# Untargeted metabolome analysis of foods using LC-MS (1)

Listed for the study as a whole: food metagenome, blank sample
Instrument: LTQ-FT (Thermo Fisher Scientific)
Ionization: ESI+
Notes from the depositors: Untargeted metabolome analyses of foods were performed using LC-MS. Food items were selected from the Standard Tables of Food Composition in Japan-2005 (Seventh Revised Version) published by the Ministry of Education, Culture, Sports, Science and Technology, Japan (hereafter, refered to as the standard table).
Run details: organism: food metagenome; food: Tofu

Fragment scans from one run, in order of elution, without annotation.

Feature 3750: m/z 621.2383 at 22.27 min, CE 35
247.7891:19 311.1847:100 312.2734:62 428.7838:27 459.2435:10 462.0259:5 471.6989:17 509.2023:20 535.5382:71 603.1974:28 604.0655:9

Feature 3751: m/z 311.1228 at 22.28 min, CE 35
136.9901:7 150.0876:4 165.1336:8 166.1415:5 167.1220:4 182.1268:68 183.0736:28 184.0970:100 272.1043:5 294.8974:6

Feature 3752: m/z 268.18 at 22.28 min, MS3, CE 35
212.0538:100 252.1286:5

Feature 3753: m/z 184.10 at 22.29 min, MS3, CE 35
136.0602:11 137.2269:4 138.1444:14 165.9046:4 167.0040:100

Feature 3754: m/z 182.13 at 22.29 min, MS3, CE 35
136.1023:19 164.9685:100

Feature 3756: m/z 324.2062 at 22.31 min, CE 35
268.2187:100

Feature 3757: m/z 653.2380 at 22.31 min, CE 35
311.1461:78 482.4552:69 491.2398:100 523.9392:11 538.7831:40 588.9750:62 616.9993:20 621.2466:11 637.5752:86

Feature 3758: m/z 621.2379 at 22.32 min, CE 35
222.2141:42 311.0739:77 312.2051:100 580.9623:75

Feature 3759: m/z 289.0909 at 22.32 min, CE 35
127.0105:100 208.1060:3 226.9492:4 242.9247:5 271.0959:6

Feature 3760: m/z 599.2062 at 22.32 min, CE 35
159.6154:90 502.0217:100 555.2134:72 582.0510:75

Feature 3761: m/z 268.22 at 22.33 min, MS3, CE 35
212.1285:100 252.1069:7

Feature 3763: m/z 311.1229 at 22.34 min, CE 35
136.0676:5 165.0067:19 166.0065:11 182.0552:100 182.9947:59 294.1291:9 295.1883:7

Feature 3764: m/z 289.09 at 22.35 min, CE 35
106.9619:4 127.0441:100 271.1799:10 271.9856:5

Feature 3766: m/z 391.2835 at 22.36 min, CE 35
149.1037:87 149.9528:37 158.0457:9 166.8909:19 168.1071:15 188.8423:9 245.3002:12 278.9037:56 280.1266:55 289.0764:45 339.2280:32 354.3371:100 356.6591:21 361.9434:10 365.6830:18 371.9760:10 374.2578:15 380.7026:28

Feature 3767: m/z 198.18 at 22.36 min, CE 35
80.9314:39 82.9129:58 92.9368:35 97.0471:73 97.9476:10 99.9857:13 106.9418:100 114.0225:37 121.0103:34 124.9827:28 128.1127:36 134.9976:10 142.1216:10 154.0700:9 156.8754:41 180.0664:14 181.0353:10 185.1807:17

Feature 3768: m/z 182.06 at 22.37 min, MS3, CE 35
136.0484:18 164.9421:100

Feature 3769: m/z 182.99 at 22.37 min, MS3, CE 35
135.9912:4 137.0732:20 165.4140:15 166.0776:100

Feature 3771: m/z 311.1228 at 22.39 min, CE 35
136.0317:5 137.0498:4 164.9924:18 165.9979:17 182.0074:96 183.0836:100 294.1378:5 295.0903:14

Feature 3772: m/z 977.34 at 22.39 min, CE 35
311.2884:64 615.0797:81 671.2883:100 960.3262:37

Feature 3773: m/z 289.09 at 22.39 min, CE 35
126.8915:100 270.9610:10

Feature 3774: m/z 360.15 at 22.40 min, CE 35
185.0839:11 212.9627:7 275.9469:5 288.9870:25 316.2593:12 324.7170:100 329.3132:9 342.1349:28 342.7870:55

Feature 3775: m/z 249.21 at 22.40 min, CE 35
116.9328:6 148.0698:4 172.9405:100 191.1421:7 203.1550:23 230.9570:16

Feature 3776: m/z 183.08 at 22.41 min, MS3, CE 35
137.0028:15 165.1672:10 165.9921:100

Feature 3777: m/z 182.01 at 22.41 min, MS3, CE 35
136.0311:16 165.0246:100

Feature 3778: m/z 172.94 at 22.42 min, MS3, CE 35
58.9073:43 98.7719:18 114.8473:68 116.9380:100

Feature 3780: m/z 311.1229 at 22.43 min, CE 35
135.9188:5 136.9902:4 164.9954:21 165.9924:17 182.0449:94 183.0298:100 294.1206:10 295.1218:13

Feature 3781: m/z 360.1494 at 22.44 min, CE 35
243.9843:24 270.2072:46 288.7126:26 324.6880:100

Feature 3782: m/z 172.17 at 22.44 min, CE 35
101.9576:4 130.9851:100 144.1837:9 157.0008:5

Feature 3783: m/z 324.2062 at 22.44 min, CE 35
161.8984:3 212.0951:3 235.2363:3 268.2645:17 269.2965:100 281.1944:3

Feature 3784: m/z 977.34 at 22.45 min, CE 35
384.8008:96 871.2142:27 948.8127:60 956.6683:100

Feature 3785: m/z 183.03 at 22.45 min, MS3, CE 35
137.0443:15 165.0386:5 165.9671:100

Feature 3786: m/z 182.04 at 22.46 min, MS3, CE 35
136.0196:18 164.9988:100

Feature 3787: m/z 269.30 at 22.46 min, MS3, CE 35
212.1056:24 213.0883:100

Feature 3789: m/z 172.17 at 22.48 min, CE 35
71.0918:4 126.0605:9 130.9135:100 154.1197:13

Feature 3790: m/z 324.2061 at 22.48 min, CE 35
196.1196:7 268.2253:32 269.2373:100 281.2374:7 308.1595:5

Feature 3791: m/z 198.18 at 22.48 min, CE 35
68.9071:28 79.0060:15 81.0302:28 82.8933:62 92.9340:23 94.9551:23 96.9951:100 98.8752:20 100.0045:35 106.9179:31 110.8548:57 114.0565:26 121.0061:63 124.9617:16 128.1057:23 134.9502:23 156.9677:79 180.0292:67

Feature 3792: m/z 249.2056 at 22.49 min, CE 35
114.9422:28 116.8444:8 172.9244:100 174.8716:6 193.1727:9 203.0568:23 218.2440:7 231.0116:23

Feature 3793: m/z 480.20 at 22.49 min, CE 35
155.9966:12 174.1212:35 198.1812:7 264.1697:16 282.1687:6 336.2170:13 360.1941:7 384.3223:17 418.2569:34 420.3342:100 426.2386:11 434.8139:9 444.2922:48 445.4607:9 453.4575:9 462.3097:24 467.1158:9 470.3958:12

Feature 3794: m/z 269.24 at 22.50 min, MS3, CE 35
167.1195:3 185.2915:4 212.0467:26 213.1376:100 253.2088:7

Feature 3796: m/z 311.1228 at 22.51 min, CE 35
136.0433:4 165.0635:18 182.0124:100 294.0947:8

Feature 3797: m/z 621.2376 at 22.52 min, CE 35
181.9852:3 311.1736:100 529.2358:4 566.1380:9 603.4348:8 609.5706:10

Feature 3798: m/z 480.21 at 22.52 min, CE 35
152.1089:8 156.1392:23 174.1056:33 216.0849:10 240.0824:10 303.0272:6 336.3396:8 349.0719:7 366.3990:16 384.2140:25 402.3255:11 418.2440:47 420.3179:100 427.7757:24 444.4749:35 445.4893:10 462.0746:30 463.0672:10

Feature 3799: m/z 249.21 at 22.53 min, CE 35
114.9096:21 117.0027:13 158.9227:5 172.9604:100 174.9899:12 203.0690:20 220.2173:4 221.0195:4 230.9431:20

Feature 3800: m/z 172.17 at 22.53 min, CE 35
149.0117:6 153.8657:100 154.8899:9 155.8139:23

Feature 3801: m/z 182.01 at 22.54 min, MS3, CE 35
136.0480:17 164.9574:100

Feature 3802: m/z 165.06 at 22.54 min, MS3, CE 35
119.0195:19 122.9681:21 146.9190:100

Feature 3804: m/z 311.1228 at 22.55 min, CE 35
136.0133:5 164.9793:20 181.9850:100 294.1254:9

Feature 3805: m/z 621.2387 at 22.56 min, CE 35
311.1506:100 603.9986:7

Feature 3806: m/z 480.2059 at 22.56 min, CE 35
156.0085:35 174.1214:73 174.9311:14 240.2312:14 262.2320:11 272.8814:10 282.2064:10 300.2757:22 384.2842:19 390.2519:4 391.1680:13 402.4757:42 418.3401:42 420.3112:100 436.4004:23 444.2699:54 447.1972:33 462.1392:34

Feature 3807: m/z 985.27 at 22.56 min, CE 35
322.8153:25 644.3626:44 674.0471:100 675.2731:26 726.1245:37 741.5687:31 742.3811:12 887.2163:9 924.2659:12 949.3745:8 967.2793:40

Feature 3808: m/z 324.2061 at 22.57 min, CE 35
196.2373:6 213.1387:4 268.2373:27 269.1790:100 293.1498:3

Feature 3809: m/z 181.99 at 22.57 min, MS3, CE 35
136.0448:17 164.9969:100

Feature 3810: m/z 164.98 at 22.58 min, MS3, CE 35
118.9830:25 122.9751:19 146.8553:100

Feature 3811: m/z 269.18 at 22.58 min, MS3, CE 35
166.9551:5 211.9967:40 213.0399:100 253.1477:5

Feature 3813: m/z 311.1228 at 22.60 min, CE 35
136.0525:4 164.9617:18 181.9729:100 293.1210:3 294.1918:10

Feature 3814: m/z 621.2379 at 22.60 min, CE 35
293.9721:5 311.1962:100 491.0032:6 596.6262:4 603.3546:9 609.6923:24

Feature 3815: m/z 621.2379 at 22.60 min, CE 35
181.1607:15 283.1666:4 313.1076:24 327.0789:3 374.0446:6 378.6907:3 507.2302:15 530.3000:10 576.7385:19 590.6572:100 595.7029:5 610.6263:52 614.3604:3 615.5974:27

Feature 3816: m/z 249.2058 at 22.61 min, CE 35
172.8661:100 175.0086:10 177.0505:3 192.9195:3 203.1381:6 231.0754:14

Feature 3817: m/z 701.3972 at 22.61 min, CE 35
370.6926:9 622.7159:100 627.0513:44

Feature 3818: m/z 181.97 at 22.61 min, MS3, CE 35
135.9682:17 165.0281:100
